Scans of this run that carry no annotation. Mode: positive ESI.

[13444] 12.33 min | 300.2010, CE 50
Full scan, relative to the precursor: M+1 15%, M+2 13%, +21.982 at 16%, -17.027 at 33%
61.3582 73
78.2060 78
109.1658 78
228.4317 100

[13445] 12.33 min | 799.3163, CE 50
90.9872 81
94.9691 100
588.1104 97
613.2122 97
717.1361 94

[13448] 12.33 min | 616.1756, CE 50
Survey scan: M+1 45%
497.1488 57
498.1526 62
557.1645 98
616.1807 100

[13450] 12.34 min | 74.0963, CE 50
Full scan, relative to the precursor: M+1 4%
46.0651 11
74.0964 100

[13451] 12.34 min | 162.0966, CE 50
86.0662 3
87.0736 11
98.0614 7
100.0771 8
115.0880 100
162.0967 14

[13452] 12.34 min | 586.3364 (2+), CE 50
129.1019 88
152.7399 36
185.1647 100
244.4314 37
269.1353 36
365.9045 38
381.3535 42
410.7350 37
436.7441 40
466.0977 32
597.7343 49
691.0606 38
775.4340 43
959.5271 47

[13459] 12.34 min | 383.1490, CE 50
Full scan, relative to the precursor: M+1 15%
72.9259 84
75.3040 97
77.4330 83
78.1082 78
125.6700 100

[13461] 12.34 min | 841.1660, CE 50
110.0712 100
120.0806 44
129.1021 59
315.8744 32
328.6913 32

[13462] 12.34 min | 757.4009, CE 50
99.9482 72
228.4205 100
317.4705 76

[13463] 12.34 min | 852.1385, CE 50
110.0715 82
265.1553 85
330.1599 100
719.4694 78

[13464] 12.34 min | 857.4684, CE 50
110.1603 77
129.6735 68
173.5692 67
228.4225 100
273.0972 86
313.9947 72
740.4615 71

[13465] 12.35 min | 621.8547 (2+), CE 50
391.0481 81
578.6579 73
610.7913 100
874.1505 87

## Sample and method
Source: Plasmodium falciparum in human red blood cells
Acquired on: Thermo Orbitrap Exploris 240
Run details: health: infected; time: 8 h; material: red blood cells; strain: PfD7-GFP; dose: 41 µM; chromatography: HILIC; Atlantis Premier BEH Z-HILIC (100 x 2.1mm, 1.7um)
Dataset: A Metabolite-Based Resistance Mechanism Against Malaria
